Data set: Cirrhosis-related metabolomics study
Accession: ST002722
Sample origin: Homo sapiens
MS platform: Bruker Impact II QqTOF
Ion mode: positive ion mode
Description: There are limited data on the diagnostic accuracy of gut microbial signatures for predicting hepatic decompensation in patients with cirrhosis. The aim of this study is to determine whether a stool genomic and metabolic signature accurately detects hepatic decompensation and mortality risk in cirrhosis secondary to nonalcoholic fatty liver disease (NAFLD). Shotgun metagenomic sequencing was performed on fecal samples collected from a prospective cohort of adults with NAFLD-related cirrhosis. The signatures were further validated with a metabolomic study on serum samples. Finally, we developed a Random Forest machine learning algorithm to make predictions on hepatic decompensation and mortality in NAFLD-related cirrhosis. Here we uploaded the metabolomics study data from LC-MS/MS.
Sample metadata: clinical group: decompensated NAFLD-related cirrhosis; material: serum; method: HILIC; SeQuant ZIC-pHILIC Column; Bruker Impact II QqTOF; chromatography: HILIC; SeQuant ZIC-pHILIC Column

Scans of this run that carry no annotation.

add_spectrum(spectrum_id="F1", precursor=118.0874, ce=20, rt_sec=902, peaks=[(118.0864, 1.00)])

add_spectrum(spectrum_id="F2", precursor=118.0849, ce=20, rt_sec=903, peaks=[(118.0868, 1.00)])

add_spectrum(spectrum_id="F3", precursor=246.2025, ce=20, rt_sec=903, peaks=[(246.2065, 1.00), (70.0649, 0.28)])

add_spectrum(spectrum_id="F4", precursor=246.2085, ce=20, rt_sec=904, peaks=[(246.2059, 1.00)])

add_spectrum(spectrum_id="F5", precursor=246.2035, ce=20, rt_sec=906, peaks=[(246.2049, 1.00), (88.0753, 0.30)])

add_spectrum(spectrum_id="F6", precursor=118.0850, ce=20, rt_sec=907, peaks=[(118.0863, 1.00)])

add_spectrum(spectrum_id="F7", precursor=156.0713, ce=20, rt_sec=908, peaks=[(110.0714, 1.00), (83.0605, 0.20), (98.9746, 0.13)])

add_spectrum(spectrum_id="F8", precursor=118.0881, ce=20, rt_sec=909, peaks=[(118.0858, 1.00)])

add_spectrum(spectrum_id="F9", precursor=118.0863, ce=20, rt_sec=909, peaks=[(118.0863, 1.00)])

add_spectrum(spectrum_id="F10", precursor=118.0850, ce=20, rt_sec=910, peaks=[(118.0861, 1.00)])

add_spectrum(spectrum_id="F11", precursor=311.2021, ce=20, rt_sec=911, peaks=[(311.1987, 1.00)])

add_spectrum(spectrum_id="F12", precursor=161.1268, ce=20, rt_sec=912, peaks=[(84.0806, 1.00)])

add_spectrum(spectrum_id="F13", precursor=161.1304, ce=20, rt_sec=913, peaks=[(84.0809, 1.00)])

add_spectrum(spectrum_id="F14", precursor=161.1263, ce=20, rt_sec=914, peaks=[(84.0809, 1.00), (130.0853, 0.21)])

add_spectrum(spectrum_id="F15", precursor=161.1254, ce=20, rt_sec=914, peaks=[(84.0805, 1.00), (130.0861, 0.23), (98.9757, 0.16)])

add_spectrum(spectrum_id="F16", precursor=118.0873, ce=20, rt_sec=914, peaks=[(118.0865, 1.00)])

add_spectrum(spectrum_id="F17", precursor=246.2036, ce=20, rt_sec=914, peaks=[(246.2055, 1.00), (88.0744, 0.31)])

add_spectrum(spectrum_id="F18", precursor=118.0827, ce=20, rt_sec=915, peaks=[(118.0866, 1.00)])

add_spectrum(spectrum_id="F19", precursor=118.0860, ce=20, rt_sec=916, peaks=[(118.0863, 1.00)])

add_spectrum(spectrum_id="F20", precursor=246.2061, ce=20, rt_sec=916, peaks=[(246.2069, 1.00), (88.0761, 0.45)])

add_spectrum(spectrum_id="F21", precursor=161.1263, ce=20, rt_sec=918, peaks=[(84.0807, 1.00), (130.0865, 0.38)])

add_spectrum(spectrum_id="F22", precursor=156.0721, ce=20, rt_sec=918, peaks=[(110.0712, 1.00), (98.9751, 0.25), (83.0624, 0.22)])

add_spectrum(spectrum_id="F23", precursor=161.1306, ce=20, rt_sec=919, peaks=[(84.0808, 1.00), (130.0865, 0.20)])

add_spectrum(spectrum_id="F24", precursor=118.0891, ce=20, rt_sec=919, peaks=[(118.0865, 1.00)])

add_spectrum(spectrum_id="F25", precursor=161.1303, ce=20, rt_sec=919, peaks=[(84.0806, 1.00), (130.0860, 0.23), (161.1279, 0.08)])

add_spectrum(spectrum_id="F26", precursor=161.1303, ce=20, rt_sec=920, peaks=[(84.0808, 1.00), (130.0863, 0.25), (98.0963, 0.16)])

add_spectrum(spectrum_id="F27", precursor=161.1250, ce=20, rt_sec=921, peaks=[(84.0808, 1.00), (130.0865, 0.24), (98.0964, 0.13)])

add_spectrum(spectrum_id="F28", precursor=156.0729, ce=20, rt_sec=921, peaks=[(110.0716, 1.00), (98.9754, 0.29), (83.0595, 0.22)])

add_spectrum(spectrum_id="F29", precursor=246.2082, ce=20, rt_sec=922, peaks=[(246.2058, 1.00)])

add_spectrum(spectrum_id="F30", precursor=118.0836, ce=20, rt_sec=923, peaks=[(118.0866, 1.00)])

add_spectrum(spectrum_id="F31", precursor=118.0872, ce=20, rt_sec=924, peaks=[(118.0862, 1.00)])

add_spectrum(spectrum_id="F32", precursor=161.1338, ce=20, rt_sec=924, peaks=[(84.0806, 1.00), (130.0870, 0.24), (98.0966, 0.22)])

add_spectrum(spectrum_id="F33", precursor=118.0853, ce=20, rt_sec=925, peaks=[(118.0867, 1.00)])

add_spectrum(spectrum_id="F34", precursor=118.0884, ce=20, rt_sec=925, peaks=[(118.0865, 1.00)])

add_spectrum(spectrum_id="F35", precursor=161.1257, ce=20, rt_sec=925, peaks=[(84.0805, 1.00), (130.0870, 0.20), (161.1274, 0.11)])

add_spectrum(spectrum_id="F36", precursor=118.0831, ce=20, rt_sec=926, peaks=[(118.0865, 1.00)])

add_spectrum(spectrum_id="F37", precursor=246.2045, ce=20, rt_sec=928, peaks=[(246.2058, 1.00), (88.0760, 0.31)])

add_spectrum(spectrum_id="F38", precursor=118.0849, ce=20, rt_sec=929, peaks=[(118.0861, 1.00)])

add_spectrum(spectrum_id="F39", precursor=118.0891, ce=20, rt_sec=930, peaks=[(118.0870, 1.00)])

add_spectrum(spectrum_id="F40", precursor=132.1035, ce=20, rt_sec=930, peaks=[(70.0652, 1.00)])

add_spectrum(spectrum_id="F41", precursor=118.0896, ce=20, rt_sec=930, peaks=[(118.0858, 1.00)])

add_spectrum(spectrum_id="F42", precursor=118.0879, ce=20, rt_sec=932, peaks=[(118.0869, 1.00)])

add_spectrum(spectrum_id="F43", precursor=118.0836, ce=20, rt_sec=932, peaks=[(118.0863, 1.00)])

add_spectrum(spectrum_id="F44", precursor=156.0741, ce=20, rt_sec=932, peaks=[(110.0714, 1.00), (98.9744, 0.23), (83.0603, 0.21)])

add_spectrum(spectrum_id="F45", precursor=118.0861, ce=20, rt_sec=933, peaks=[(118.0868, 1.00)])

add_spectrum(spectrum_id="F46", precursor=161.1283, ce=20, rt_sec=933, peaks=[(84.0803, 1.00)])

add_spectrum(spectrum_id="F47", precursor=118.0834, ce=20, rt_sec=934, peaks=[(118.0861, 1.00)])

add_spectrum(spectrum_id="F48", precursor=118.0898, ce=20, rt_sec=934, peaks=[(118.0865, 1.00)])

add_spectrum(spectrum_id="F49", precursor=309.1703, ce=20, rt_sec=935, peaks=[(309.1657, 1.00), (84.0807, 0.99), (291.1553, 0.66), (128.0703, 0.61)])

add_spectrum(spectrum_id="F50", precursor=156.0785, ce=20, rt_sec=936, peaks=[(110.0713, 1.00)])

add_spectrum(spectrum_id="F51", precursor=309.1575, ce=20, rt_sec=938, peaks=[(84.0805, 1.00), (128.0716, 0.46), (273.1421, 0.43), (225.1218, 0.34), (291.1541, 0.33)])

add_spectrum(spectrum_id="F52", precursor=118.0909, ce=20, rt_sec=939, peaks=[(118.0867, 1.00)])

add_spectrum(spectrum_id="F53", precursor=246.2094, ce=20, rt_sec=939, peaks=[(88.0753, 1.00)])

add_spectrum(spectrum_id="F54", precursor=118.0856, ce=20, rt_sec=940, peaks=[(118.0867, 1.00)])

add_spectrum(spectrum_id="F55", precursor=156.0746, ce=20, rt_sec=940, peaks=[(110.0713, 1.00), (98.9752, 0.27), (83.0600, 0.18)])

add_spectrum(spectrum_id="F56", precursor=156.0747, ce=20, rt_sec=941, peaks=[(110.0716, 1.00), (98.9753, 0.45), (83.0599, 0.44)])

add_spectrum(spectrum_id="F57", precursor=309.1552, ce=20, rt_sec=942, peaks=[(84.0807, 1.00), (128.0706, 0.65), (225.1230, 0.51), (273.1452, 0.49), (130.0865, 0.43), (291.1548, 0.36)])

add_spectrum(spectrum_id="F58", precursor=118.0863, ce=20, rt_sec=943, peaks=[(118.0870, 1.00)])

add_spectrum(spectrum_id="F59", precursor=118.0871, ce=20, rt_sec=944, peaks=[(118.0870, 1.00)])

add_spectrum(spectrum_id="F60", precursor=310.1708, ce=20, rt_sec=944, peaks=[(84.0807, 1.00), (273.1443, 0.62), (225.1213, 0.55), (291.1548, 0.55), (128.0712, 0.54), (130.0864, 0.49)])

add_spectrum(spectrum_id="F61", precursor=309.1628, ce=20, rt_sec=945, peaks=[(309.1656, 1.00), (84.0805, 0.86), (128.0714, 0.53), (273.1425, 0.47), (291.1541, 0.44), (225.1233, 0.39), (130.0862, 0.34), (81.0326, 0.25)])

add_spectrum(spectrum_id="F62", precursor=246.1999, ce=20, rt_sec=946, peaks=[(88.0752, 1.00)])

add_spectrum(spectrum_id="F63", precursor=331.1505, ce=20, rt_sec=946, peaks=[(331.1451, 1.00)])

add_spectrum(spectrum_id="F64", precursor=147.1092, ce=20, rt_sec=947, peaks=[(84.0809, 1.00)])

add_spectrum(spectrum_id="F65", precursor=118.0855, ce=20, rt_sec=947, peaks=[(118.0864, 1.00)])

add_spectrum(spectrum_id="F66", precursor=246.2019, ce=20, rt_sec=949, peaks=[(228.1939, 1.00)])

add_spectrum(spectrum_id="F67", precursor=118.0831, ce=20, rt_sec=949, peaks=[(118.0862, 1.00)])

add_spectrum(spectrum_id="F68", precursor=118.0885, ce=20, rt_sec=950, peaks=[(118.0863, 1.00)])

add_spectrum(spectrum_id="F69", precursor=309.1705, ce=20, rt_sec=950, peaks=[(309.1664, 1.00), (84.0810, 0.84), (128.0708, 0.68), (273.1437, 0.61), (130.0867, 0.50), (225.1222, 0.36), (291.1565, 0.34)])

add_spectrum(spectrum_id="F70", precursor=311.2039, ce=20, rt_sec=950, peaks=[(84.0807, 1.00), (309.1655, 0.87), (130.0860, 0.61), (291.1556, 0.60), (128.0703, 0.56), (225.1209, 0.52), (273.1452, 0.47)])

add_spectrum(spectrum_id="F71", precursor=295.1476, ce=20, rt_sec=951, peaks=[(70.0652, 1.00)])

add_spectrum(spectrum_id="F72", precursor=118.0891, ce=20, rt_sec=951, peaks=[(118.0865, 1.00)])

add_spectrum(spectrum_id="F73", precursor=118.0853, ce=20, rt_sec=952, peaks=[(118.0862, 1.00)])

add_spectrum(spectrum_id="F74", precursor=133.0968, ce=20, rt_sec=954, peaks=[(70.0649, 1.00)])

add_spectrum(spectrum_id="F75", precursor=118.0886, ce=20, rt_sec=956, peaks=[(118.0854, 1.00)])

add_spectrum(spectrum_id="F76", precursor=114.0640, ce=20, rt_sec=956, peaks=[(70.0645, 1.00)])

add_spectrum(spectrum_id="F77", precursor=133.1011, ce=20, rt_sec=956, peaks=[(70.0652, 1.00)])

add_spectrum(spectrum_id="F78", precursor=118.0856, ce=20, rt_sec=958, peaks=[(118.0868, 1.00)])

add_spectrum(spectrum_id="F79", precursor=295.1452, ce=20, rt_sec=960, peaks=[(70.0650, 1.00), (116.0708, 0.95), (147.1132, 0.84), (259.1292, 0.48), (277.1393, 0.39), (130.0867, 0.36)])

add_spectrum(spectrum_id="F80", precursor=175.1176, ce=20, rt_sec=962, peaks=[(70.0651, 1.00)])

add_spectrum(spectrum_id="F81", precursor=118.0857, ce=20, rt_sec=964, peaks=[(118.0863, 1.00)])

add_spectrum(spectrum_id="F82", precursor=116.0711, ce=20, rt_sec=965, peaks=[(70.0652, 1.00)])

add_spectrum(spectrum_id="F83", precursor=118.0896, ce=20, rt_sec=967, peaks=[(118.0862, 1.00)])

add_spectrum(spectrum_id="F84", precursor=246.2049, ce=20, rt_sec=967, peaks=[(246.2043, 1.00)])

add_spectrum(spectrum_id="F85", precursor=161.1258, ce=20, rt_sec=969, peaks=[(84.0806, 1.00)])

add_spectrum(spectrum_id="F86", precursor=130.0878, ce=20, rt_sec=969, peaks=[(84.0808, 1.00), (130.0856, 0.15), (70.0647, 0.08), (85.0841, 0.08), (67.0538, 0.03)])

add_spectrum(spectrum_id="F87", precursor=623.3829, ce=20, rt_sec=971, peaks=[(147.1119, 1.00), (477.2720, 0.74), (331.1704, 0.71)])

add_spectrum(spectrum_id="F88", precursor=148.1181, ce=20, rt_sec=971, peaks=[(84.0807, 1.00), (130.0863, 0.15), (85.0841, 0.05), (67.0543, 0.03), (131.0902, 0.01)])

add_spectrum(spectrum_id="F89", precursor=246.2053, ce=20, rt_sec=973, peaks=[(246.2064, 1.00)])

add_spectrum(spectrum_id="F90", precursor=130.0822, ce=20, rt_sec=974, peaks=[(84.0808, 1.00), (70.0649, 0.11), (85.0845, 0.05)])

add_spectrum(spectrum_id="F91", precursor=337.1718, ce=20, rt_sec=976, peaks=[(337.1735, 1.00)])
